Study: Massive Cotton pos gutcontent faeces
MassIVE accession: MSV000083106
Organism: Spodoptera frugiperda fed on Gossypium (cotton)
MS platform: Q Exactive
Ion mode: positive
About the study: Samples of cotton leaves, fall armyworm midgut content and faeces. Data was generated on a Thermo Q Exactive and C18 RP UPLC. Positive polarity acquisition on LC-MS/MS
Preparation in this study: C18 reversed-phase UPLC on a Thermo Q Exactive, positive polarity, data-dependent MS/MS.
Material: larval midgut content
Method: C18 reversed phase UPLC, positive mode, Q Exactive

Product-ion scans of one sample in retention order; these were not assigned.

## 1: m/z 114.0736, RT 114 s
# M/Z	Abundance
72.938	100.0
73.047	17.7
79.055	5.9
90.948	31.2
91.058	19.9

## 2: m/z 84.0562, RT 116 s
# M/Z	Abundance
56.050	10.8
78.992	3.4
84.056	100.0

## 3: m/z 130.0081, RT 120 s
# M/Z	Abundance
60.987	4.1
68.953	7.0
78.998	40.1
88.953	5.6
88.991	5.1
97.008	100.0
102.013	8.5
107.001	4.3
120.024	34.4
130.008	9.6

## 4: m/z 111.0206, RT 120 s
# M/Z	Abundance
56.965	7.6
79.000	14.5
79.018	8.6
83.061	4.6
88.005	100.0
97.010	16.5

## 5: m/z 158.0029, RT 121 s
# M/Z	Abundance
70.942	6.5
78.998	10.1
95.974	8.4
97.008	18.1
106.992	76.6
111.969	46.3
125.003	100.0
129.979	10.9
139.964	6.0

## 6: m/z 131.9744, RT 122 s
# M/Z	Abundance
80.993	9.0
90.904	6.0
99.004	31.5
104.009	12.5
122.020	100.0

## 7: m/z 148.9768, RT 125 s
# M/Z	Abundance
59.053	30.1
84.960	100.0
121.029	70.4

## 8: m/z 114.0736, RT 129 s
# M/Z	Abundance
72.938	100.0
73.047	20.5
90.948	32.2
91.058	23.4
96.081	4.9

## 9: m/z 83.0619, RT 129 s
# M/Z	Abundance
55.950	36.9
56.050	100.0
61.149	34.3
71.662	48.6
72.029	95.8

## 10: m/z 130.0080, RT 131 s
# M/Z	Abundance
60.987	4.4
68.953	10.4
78.998	36.9
88.953	5.7
97.008	100.0
102.013	5.9
120.024	28.1
130.008	8.6

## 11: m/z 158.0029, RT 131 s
# M/Z	Abundance
70.942	5.7
78.998	10.3
95.974	6.1
97.008	18.1
106.992	64.7
111.969	43.8
125.003	100.0
129.979	10.2
139.963	5.0
158.003	5.4

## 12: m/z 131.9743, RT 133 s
# M/Z	Abundance
80.993	7.9
90.904	8.7
99.004	40.0
104.009	9.9
122.020	100.0

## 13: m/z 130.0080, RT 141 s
# M/Z	Abundance
68.953	8.9
78.998	33.1
84.045	4.5
88.953	5.0
97.008	100.0
102.013	7.5
107.001	4.4
120.024	34.7
130.008	10.5

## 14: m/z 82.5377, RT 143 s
# M/Z	Abundance
55.055	4.3
62.024	41.2
71.030	100.0
80.035	4.0

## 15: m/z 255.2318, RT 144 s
# M/Z	Abundance
55.935	6.6
95.086	5.0
169.933	7.5
183.912	16.4
195.912	5.6
213.923	100.0
231.933	20.3
236.937	8.7
255.231	5.9

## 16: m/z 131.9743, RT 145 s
# M/Z	Abundance
80.993	10.5
90.904	5.3
97.008	4.5
99.004	30.2
104.009	10.2
122.020	100.0

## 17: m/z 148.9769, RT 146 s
# M/Z	Abundance
84.960	100.0
101.897	25.6
121.029	77.7
148.977	24.0

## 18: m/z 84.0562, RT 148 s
# M/Z	Abundance
56.050	8.3
66.911	3.7
72.028	5.4
84.056	100.0

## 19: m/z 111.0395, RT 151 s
# M/Z	Abundance
79.000	13.0
83.061	4.7
88.005	100.0
97.010	22.4

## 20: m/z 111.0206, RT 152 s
# M/Z	Abundance
56.966	4.4
79.000	12.7
88.005	100.0
97.010	24.6

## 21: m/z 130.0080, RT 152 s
# M/Z	Abundance
78.998	30.3
88.953	7.2
97.008	100.0
102.013	5.9
120.024	27.0
130.008	8.4

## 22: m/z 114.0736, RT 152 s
# M/Z	Abundance
72.938	100.0
73.047	21.1
90.948	30.1
91.058	23.0

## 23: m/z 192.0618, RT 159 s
# M/Z	Abundance
82.014	7.3
100.025	4.7
110.009	29.0
128.020	100.0
146.030	18.1

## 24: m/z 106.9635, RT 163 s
# M/Z	Abundance
56.966	20.5
60.958	6.2
70.980	58.4
75.010	18.4
84.016	18.0
84.960	22.8
88.953	43.2
88.991	100.0

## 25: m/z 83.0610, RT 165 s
# M/Z	Abundance
62.025	31.6
63.023	13.0
71.030	100.0
72.029	39.7
83.061	25.4

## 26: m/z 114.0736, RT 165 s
# M/Z	Abundance
54.082	8.9
72.938	100.0
73.047	66.2
79.055	10.7
90.948	27.1
91.058	80.3
106.013	9.5

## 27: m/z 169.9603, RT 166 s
# M/Z	Abundance
83.015	6.1
87.957	5.3
87.994	4.8
101.026	10.8
107.960	100.0
111.009	23.5
128.020	26.0
129.020	97.0
146.030	4.1
147.031	21.8
151.950	15.0
169.960	11.1

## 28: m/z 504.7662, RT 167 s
# M/Z	Abundance
122.925	100.0
252.882	19.1
336.844	40.2

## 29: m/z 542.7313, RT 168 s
# M/Z	Abundance
122.925	98.0
206.886	100.0
290.847	36.2

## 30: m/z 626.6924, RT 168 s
# M/Z	Abundance
122.925	100.0
206.886	94.5
290.847	61.9

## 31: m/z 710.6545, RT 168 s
# M/Z	Abundance
122.925	98.3
206.886	100.0
216.002	6.1
290.847	75.0

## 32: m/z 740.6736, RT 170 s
# M/Z	Abundance
57.958	5.8
122.925	100.0
172.176	4.6
201.184	4.4
206.886	28.1
236.905	15.6
241.848	5.6
252.882	14.2
290.847	14.9
320.867	23.2
327.705	5.3
336.843	73.7
404.828	6.9
436.665	5.8
451.219	5.1
494.086	4.9
598.009	5.1

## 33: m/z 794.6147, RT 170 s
# M/Z	Abundance
122.925	91.6
206.886	100.0
290.847	81.5
374.809	7.3
458.770	8.0

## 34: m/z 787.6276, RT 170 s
# M/Z	Abundance
71.968	4.9
113.101	5.0
122.925	100.0
124.923	12.6
179.030	4.9
206.886	83.6
208.884	13.7
241.153	4.8
274.873	14.2
290.847	63.6
292.845	7.7
407.983	5.1
441.186	5.0
458.770	11.8
508.290	5.9
519.696	5.0

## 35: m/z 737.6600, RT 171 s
# M/Z	Abundance
55.056	4.5
64.095	4.5
85.994	4.7
122.925	100.0
124.923	9.9
139.969	5.0
143.926	5.0
190.912	7.4
206.886	79.0
207.888	5.8
208.884	20.3
274.874	20.8
290.847	37.8
292.844	7.8
346.994	5.3
486.000	6.4
550.396	5.8
666.180	5.9

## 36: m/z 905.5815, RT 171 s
# M/Z	Abundance
76.056	5.1
122.925	100.0
124.923	6.5
206.886	85.8
208.884	15.8
252.129	5.5
274.873	17.2
290.847	50.9
292.846	12.4
442.797	7.6
458.771	8.0
583.681	5.8

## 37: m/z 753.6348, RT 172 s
# M/Z	Abundance
93.945	5.1
106.957	6.3
122.925	100.0
124.923	11.5
174.045	7.1
206.886	87.1
208.884	17.0
290.847	55.6
292.845	10.9
320.707	5.5
458.769	10.3
485.387	6.2

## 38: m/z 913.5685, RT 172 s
# M/Z	Abundance
102.085	4.8
122.925	100.0
124.923	8.5
141.858	4.6
147.875	5.0
161.927	4.6
163.069	5.4
194.803	5.0
199.989	5.4
206.886	88.5
208.884	15.1
218.940	6.8
274.873	12.8
290.847	75.2
292.845	18.2
346.712	4.9
359.685	4.5
374.809	4.9
458.773	10.9
542.729	8.9
544.728	7.0

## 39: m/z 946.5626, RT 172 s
# M/Z	Abundance
122.925	80.7
190.912	7.8
206.886	100.0
274.873	23.7
290.847	78.3
358.835	4.7
374.808	5.4
442.796	18.5
458.771	14.4
526.759	5.9

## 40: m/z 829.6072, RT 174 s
# M/Z	Abundance
62.980	4.3
122.068	4.4
122.925	100.0
124.923	10.7
128.864	4.2
132.111	5.7
132.150	4.6
132.826	5.0
180.816	4.4
206.886	86.7
208.884	16.6
244.889	4.6
274.873	8.7
290.847	46.5
292.845	10.7
297.983	4.3
311.151	4.4
578.160	6.0

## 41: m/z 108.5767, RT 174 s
# M/Z	Abundance
60.056	12.3
70.066	100.0

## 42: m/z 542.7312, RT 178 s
# M/Z	Abundance
122.925	100.0
206.886	92.5
290.847	32.9

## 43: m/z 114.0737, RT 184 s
# M/Z	Abundance
61.042	6.7
61.974	6.3
70.066	7.6
72.938	100.0
73.047	34.7
87.087	6.0
90.948	41.9
91.058	46.6

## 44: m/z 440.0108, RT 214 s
# M/Z	Abundance
131.962	21.3
174.968	32.5
185.983	11.4
186.980	100.0
186.991	20.6
199.964	12.2
199.988	38.6
201.967	10.2
202.952	11.7
203.994	41.1
205.002	26.0
212.971	11.4
218.981	13.6
219.988	9.1
231.989	35.5
242.970	17.5
245.957	12.1
261.999	13.6
272.020	11.9
303.002	63.1
303.973	34.5
305.990	37.1

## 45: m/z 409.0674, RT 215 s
# M/Z	Abundance
83.022	20.8
143.030	14.1
143.041	10.6
161.041	39.9
161.052	30.4
172.057	15.3
173.052	14.9
187.056	12.6
188.992	37.1
199.044	22.7
201.047	16.3
202.959	17.0
207.003	58.3
215.062	79.6
229.041	16.9
255.057	10.9
275.036	27.9
287.035	13.1
293.046	14.8
329.058	100.0
347.069	18.0
391.059	12.0

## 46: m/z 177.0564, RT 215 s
# M/Z	Abundance
61.040	100.0
62.037	17.4
62.044	27.9
74.024	14.1
75.028	8.0
115.980	13.2
117.030	10.6
118.027	4.3
118.033	17.9
131.974	18.0
135.059	7.5
159.969	5.7
160.057	5.7

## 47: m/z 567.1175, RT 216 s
# M/Z	Abundance
98.987	16.4
116.997	6.1
128.013	11.7
159.019	100.0
171.019	27.1
177.030	54.4
189.029	18.5
200.045	4.6
215.009	5.8
219.051	16.9
227.993	5.1
231.051	84.1
243.051	10.4
249.062	4.9
287.041	17.7
314.003	5.4
331.031	36.3
374.037	8.1
391.062	9.9

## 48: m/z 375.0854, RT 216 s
# M/Z	Abundance
83.022	98.4
139.011	42.1
143.041	33.6
155.041	7.9
161.052	68.7
172.068	22.5
173.052	8.1
179.063	17.0
184.068	4.2
190.079	8.9
199.044	100.0
203.074	14.0
215.074	35.8
227.073	5.6
233.084	17.2
271.064	4.3

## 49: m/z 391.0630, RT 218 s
# M/Z	Abundance
98.987	34.2
116.998	19.1
125.141	5.8
128.013	13.2
159.019	100.0
171.019	20.7
177.030	78.9
189.030	21.2
193.998	7.6
206.058	5.4
215.009	18.4
219.052	11.2
227.993	7.8
231.051	41.4
287.042	7.3
329.775	5.4
331.031	15.8

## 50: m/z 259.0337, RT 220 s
# M/Z	Abundance
104.107	6.7
105.111	11.6
179.061	5.8
181.056	32.4
181.985	4.1
199.997	88.7
218.007	100.0
226.953	5.6
239.027	8.3
241.023	47.2
259.033	5.6

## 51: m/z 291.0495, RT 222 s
# M/Z	Abundance
97.992	13.6
103.024	16.4
116.002	18.1
128.986	12.6
129.040	17.8
139.024	11.8
157.035	40.8
172.976	30.8
173.029	25.3
183.014	13.0
185.030	12.2
190.986	44.0
201.025	32.6
208.997	29.5
211.009	12.5
214.002	80.0
219.035	14.9
229.019	51.6
232.013	100.0
250.023	31.9
273.009	25.4
273.058	16.4

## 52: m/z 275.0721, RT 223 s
# M/Z	Abundance
100.025	4.3
118.035	8.1
126.040	30.5
144.051	100.0
154.035	7.1
162.061	34.6
170.030	52.4
172.046	26.4
188.040	76.2
198.024	7.8
204.992	6.4
205.951	4.3
216.035	72.5
219.833	4.0
234.046	42.7

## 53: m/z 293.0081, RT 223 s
# M/Z	Abundance
105.013	4.8
123.024	8.0
147.023	4.4
149.003	19.1
149.039	76.8
159.032	5.8
175.018	23.7
176.998	100.0
186.982	5.1
193.003	8.2
195.008	44.5
200.998	14.1
204.992	7.8
228.992	6.6
231.016	5.7
247.003	17.4
293.007	12.1

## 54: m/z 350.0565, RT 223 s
# M/Z	Abundance
129.040	14.3
139.024	10.5
144.051	9.9
157.035	25.9
170.029	6.8
172.045	4.9
173.029	15.4
175.008	5.5
183.014	12.0
185.030	7.9
188.041	12.6
201.025	37.0
211.009	7.6
216.036	6.3
219.035	7.8
229.019	74.1
232.013	6.3
245.014	7.1
254.998	15.9
273.009	58.8
291.020	100.0
332.067	12.8

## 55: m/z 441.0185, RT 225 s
# M/Z	Abundance
100.991	7.5
126.971	4.3
128.986	4.5
154.965	4.7
172.976	30.2
190.986	64.5
208.997	46.9
244.997	11.2
270.976	12.0
288.987	54.9
306.997	100.0

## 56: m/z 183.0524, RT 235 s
# M/Z	Abundance
72.938	10.6
90.948	4.5
97.969	14.8
113.964	100.0
131.974	22.4
141.959	35.4
142.025	4.7
159.969	28.9
183.052	5.2

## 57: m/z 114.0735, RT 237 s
# M/Z	Abundance
69.071	8.2
72.938	89.9
73.047	67.9
90.948	28.4
91.058	100.0
96.081	10.1

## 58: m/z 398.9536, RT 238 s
# M/Z	Abundance
149.045	4.4
167.055	7.8
170.914	15.1
188.925	11.5
226.940	30.9
244.951	14.8
250.880	48.1
267.882	4.5
268.891	100.0
306.907	18.1
324.917	22.8
362.932	6.0
380.943	31.2
398.954	26.4

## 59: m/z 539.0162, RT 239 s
# M/Z	Abundance
194.991	6.6
195.003	43.5
213.001	7.1
236.941	20.0
254.951	14.1
274.957	6.3
292.968	22.7
310.978	18.7
348.993	24.7
367.004	100.0

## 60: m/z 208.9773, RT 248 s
# M/Z	Abundance
72.045	13.0
107.930	5.9
107.945	4.3
117.939	4.3
120.048	10.7
138.058	6.8
149.940	59.2
167.951	100.0
173.074	16.8
181.057	7.0
185.928	5.6
190.993	13.5
191.085	11.9
192.069	36.3
208.977	4.4

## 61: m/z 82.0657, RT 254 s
# M/Z	Abundance
53.003	100.0
53.998	22.3
62.025	4.6
67.990	14.6
71.030	8.7
82.066	16.3

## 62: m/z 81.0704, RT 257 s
# M/Z	Abundance
53.039	10.6
79.055	58.4
81.070	100.0

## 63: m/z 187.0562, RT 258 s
# M/Z	Abundance
84.960	8.2
98.985	6.4
100.025	8.0
116.952	9.5
117.960	5.7
118.035	11.7
118.968	6.7
119.975	21.6
128.019	27.2
136.046	4.2
140.995	4.3
145.035	4.9
146.030	100.0
159.062	7.7
163.965	7.8
164.040	16.2
